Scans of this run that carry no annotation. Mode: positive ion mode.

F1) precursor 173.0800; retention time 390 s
strong (>30%): 173.079
medium (5-30%): 137.967 145.017
weak (<5%): 99.017

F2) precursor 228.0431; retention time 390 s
strong (>30%): 228.045
medium (5-30%): 99.090 184.116 173.133 129.058 195.100 213.117

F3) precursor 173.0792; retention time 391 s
strong (>30%): 173.081
medium (5-30%): 131.032 161.128

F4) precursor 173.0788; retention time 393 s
strong (>30%): 173.078
medium (5-30%): 157.083 131.034 109.101 131.932

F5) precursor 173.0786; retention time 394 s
strong (>30%): 173.079
medium (5-30%): 131.027 131.928 114.976 141.944

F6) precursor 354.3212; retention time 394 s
strong (>30%): 331.305 354.318 131.088 95.016 194.115 276.286 259.257 176.098
medium (5-30%): 165.116 313.301 193.151 201.047 277.176 281.244 299.904 333.292 197.228 308.182

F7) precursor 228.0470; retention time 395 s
strong (>30%): 228.045
medium (5-30%): 191.181 95.084 185.041 188.101 193.162

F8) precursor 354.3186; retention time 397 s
strong (>30%): 331.304 354.321
medium (5-30%): 295.275 332.306 96.020 131.081 122.070 333.318 137.102 350.335 109.103 209.023 297.169 99.066 75.046 85.048 189.136 336.022

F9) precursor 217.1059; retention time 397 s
strong (>30%): 217.105
medium (5-30%): 133.009 176.154 181.122 199.092 108.957 110.106 163.110 201.119 188.085 148.817
weak (<5%): 154.119

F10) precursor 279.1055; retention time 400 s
strong (>30%): 173.042 279.103
medium (5-30%): 99.002 261.239 96.082 188.068 161.020 81.030 150.026 263.164 107.071 157.048 222.111 245.075

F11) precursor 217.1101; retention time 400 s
strong (>30%): 199.059 182.163

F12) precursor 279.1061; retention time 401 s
strong (>30%): 173.043 279.104 149.026
medium (5-30%): 205.088 261.237 237.115 99.004 277.218 148.034 161.138 192.049 255.125 263.245 175.044
weak (<5%): 153.052 180.063

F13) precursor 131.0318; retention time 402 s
strong (>30%): 131.031
medium (5-30%): 97.030

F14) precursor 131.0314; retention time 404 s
strong (>30%): 131.032 113.060
medium (5-30%): 85.024 113.961

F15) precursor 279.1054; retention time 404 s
strong (>30%): 173.043
medium (5-30%): 279.109 221.114 185.115 142.056 157.050 151.151 150.026

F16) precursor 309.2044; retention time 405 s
strong (>30%): 293.210 274.087 307.163 221.195 249.182 214.071 307.191
medium (5-30%): 289.136

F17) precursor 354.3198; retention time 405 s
strong (>30%): 354.319 331.301 313.292 332.305
medium (5-30%): 119.071 331.214 312.124 269.212 295.288 322.198 352.174 117.072 148.082 101.053 265.105 323.102 129.071 253.103

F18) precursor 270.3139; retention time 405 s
strong (>30%): 97.108 81.070 253.194 217.199 194.117 253.143 255.275 179.072

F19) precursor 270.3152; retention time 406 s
strong (>30%): 270.318
medium (5-30%): 207.221
weak (<5%): 211.202 195.098 254.221 153.055 247.070 162.968 253.140 93.067 268.072 167.150 231.121 185.127 175.146 197.072 268.802

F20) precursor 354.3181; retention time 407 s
strong (>30%): 354.314 331.301 313.293
medium (5-30%): 332.304 255.905 253.290 141.108 313.114 179.070 349.320 314.288 315.277 165.093 352.357 331.387 330.292 333.298 338.342

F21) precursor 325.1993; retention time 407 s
strong (>30%): 325.204
medium (5-30%): 286.276 197.075 263.159 307.221 282.260 125.097
weak (<5%): 309.162

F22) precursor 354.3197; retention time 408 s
strong (>30%): 354.320 331.306 313.304 331.231 221.138
medium (5-30%): 101.042 97.047 314.302 117.081 319.298 99.062 295.272 113.023 332.226 338.337 333.300 118.071 293.173

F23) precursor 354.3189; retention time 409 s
strong (>30%): 354.319 331.305
medium (5-30%): 222.050 142.112 332.304 275.209 193.117 335.143 116.969 189.123 187.026 295.112 230.143 349.303 313.310
weak (<5%): 333.318

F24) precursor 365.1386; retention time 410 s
strong (>30%): 365.140
medium (5-30%): 363.168 363.287 363.248 158.962 115.078 179.102 173.128 237.111 179.066 331.296 363.203 341.199 173.078 328.266

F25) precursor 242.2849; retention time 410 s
strong (>30%): 242.289
medium (5-30%): 121.104 179.105 207.131 166.928 200.198
weak (<5%): 144.884

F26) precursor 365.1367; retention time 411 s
strong (>30%): 365.136
medium (5-30%): 285.027 303.183 307.260 363.263 363.329 305.143 239.229 109.066 173.125 301.189 331.938 177.083 329.290 267.033

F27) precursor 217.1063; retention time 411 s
strong (>30%): 217.105 183.111 111.078
medium (5-30%): 129.052

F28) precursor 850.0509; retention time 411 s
strong (>30%): 808.005 850.046
medium (5-30%): 523.947 675.980 765.956 192.104 543.969 593.934 248.906 431.156 392.006 252.900 299.269 221.074 635.966 227.919 442.007 549.482

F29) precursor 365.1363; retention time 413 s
strong (>30%): 365.135
medium (5-30%): 109.028 360.313 306.242 245.123 121.105 347.217 323.228 307.221 299.200 363.318 328.271 129.049 307.150 359.238 227.989
weak (<5%): 263.956

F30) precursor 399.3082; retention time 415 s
strong (>30%): 399.305
medium (5-30%): 269.134 358.311 97.066 156.960 353.268 327.180 295.162 397.327 236.051 339.218 358.761 329.238 397.248 356.166 397.217 197.077 337.117

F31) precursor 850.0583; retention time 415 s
strong (>30%): 808.007 850.048
medium (5-30%): 809.009 359.937 563.959 675.994 297.964 451.961 293.179 657.218 331.219 299.934 231.904 247.922 480.252 319.940 647.259 248.915

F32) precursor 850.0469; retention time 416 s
strong (>30%): 807.999
medium (5-30%): 175.995 676.005 655.975 387.074 296.826 320.920 543.973 808.979 628.767 810.013 314.986 228.912 277.211 577.520 675.936 297.926 283.227

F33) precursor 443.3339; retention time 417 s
strong (>30%): 441.296 191.106 426.414 386.198 186.103 265.135 347.301 316.120 423.162 327.011
medium (5-30%): 262.067 265.070 249.922

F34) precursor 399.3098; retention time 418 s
strong (>30%): 399.313
medium (5-30%): 199.072 211.097 217.044 309.158 225.140 397.321 267.201 361.311 327.188 299.152
weak (<5%): 379.321 270.963

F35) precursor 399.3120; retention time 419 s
strong (>30%): 397.295 397.191 167.111 361.165 383.316 383.354 299.169 322.207 247.046 381.279 197.112 254.073 253.206 358.182 256.210 225.071 242.105

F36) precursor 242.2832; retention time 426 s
strong (>30%): 242.286
medium (5-30%): 241.128 242.035 241.081 241.240

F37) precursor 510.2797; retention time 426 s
strong (>30%): 510.285
medium (5-30%): 453.226 463.280 147.118 186.096 398.990 508.498 494.401 508.173 171.107 469.335 464.948 333.036 357.336 271.210 438.243 177.089 378.190

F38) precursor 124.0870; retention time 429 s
strong (>30%): 124.087
medium (5-30%): 123.081 123.060 124.173

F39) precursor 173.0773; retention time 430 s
strong (>30%): 173.078
medium (5-30%): 131.034 157.125

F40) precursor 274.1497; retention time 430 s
strong (>30%): 91.036 239.159 195.104 200.010
medium (5-30%): 255.230 133.979 241.144 256.274 256.207

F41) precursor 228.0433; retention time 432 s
strong (>30%): 228.045
medium (5-30%): 173.102 211.130 209.126 174.096 150.025 127.104

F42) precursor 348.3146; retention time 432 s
strong (>30%): 313.274 331.284 239.236
medium (5-30%): 332.290 314.276 201.097 315.276 171.016 99.082 109.105 75.045 95.085 305.076 97.099 177.976 295.154 346.320 240.224

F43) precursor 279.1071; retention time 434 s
strong (>30%): 173.045
medium (5-30%): 99.005 157.048 243.188 81.030 206.095 244.166 117.016 191.050 149.024 220.114 191.080 245.170 277.282 108.077 205.083
weak (<5%): 173.089

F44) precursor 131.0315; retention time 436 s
strong (>30%): 131.034
medium (5-30%): 99.006 113.961

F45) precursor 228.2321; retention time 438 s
strong (>30%): 228.234
medium (5-30%): 91.986 147.121 167.112 197.009
weak (<5%): 209.161

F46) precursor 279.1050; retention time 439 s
strong (>30%): 173.042
medium (5-30%): 188.078 139.081 163.152 99.011 81.030 174.054 115.073 119.085 243.127

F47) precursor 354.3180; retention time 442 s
strong (>30%): 331.304 354.320
medium (5-30%): 313.290 332.302 117.073 349.309 95.018 333.308 314.292 131.086
weak (<5%): 153.056 129.076 350.320 111.119 116.059 127.085 250.235 97.102

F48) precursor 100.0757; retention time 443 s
strong (>30%): 100.076
medium (5-30%): 100.048 99.044 100.116

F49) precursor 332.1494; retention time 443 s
strong (>30%): 149.058
medium (5-30%): 105.035 150.067 95.083 124.083 295.235 111.119 239.233 307.223 317.267 271.953 179.182 210.112 314.928

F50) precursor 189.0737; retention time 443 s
strong (>30%): 189.072
medium (5-30%): 99.003 113.091

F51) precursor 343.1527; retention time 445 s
strong (>30%): 163.073 164.081
medium (5-30%): 341.261 211.105 240.244 218.046 156.132 235.079 198.079 326.994 236.960 221.111

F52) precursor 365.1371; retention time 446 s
strong (>30%): 365.134
medium (5-30%): 175.154 176.114 207.096 345.356 164.082 363.181 347.305 363.280 153.086 331.913 151.096

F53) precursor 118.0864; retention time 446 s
strong (>30%): 118.090
medium (5-30%): 108.966

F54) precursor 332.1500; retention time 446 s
strong (>30%): 149.061
medium (5-30%): 286.070 277.282 317.262 115.078 175.106 330.146 105.036 259.191 207.124 239.122 313.276 243.137 260.130 289.132 266.141 315.254

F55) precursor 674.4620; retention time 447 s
strong (>30%): 267.120 323.187 415.170
medium (5-30%): 527.300 324.185 545.313 434.190 601.375 674.462 528.306 163.114 490.244 219.177 268.141 658.451 323.009 489.240 472.241

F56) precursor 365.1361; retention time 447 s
strong (>30%): 365.139
medium (5-30%): 342.189 193.050 237.111 248.096 241.136 298.139 123.041 256.819 151.095 347.317
weak (<5%): 213.158

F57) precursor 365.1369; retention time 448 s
strong (>30%): 365.136
medium (5-30%): 80.950 207.093 307.266 159.066 177.093 349.220 326.035 348.144 292.138
weak (<5%): 304.079

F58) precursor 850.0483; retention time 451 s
strong (>30%): 807.988 850.048 319.934 809.003
medium (5-30%): 535.276 233.174 848.526 411.225 431.183 765.952 427.310 548.978 428.002 517.488 659.605 328.972 587.955 693.985

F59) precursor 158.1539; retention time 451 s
strong (>30%): 158.154 122.159

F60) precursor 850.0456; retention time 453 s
strong (>30%): 807.991 809.001
medium (5-30%): 203.130 250.914 306.038 657.025 299.929 439.195 850.052 548.405 279.193 174.051 586.945 808.145 247.127 261.177 357.961 563.950

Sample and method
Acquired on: maXis
This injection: run type: blank
Project: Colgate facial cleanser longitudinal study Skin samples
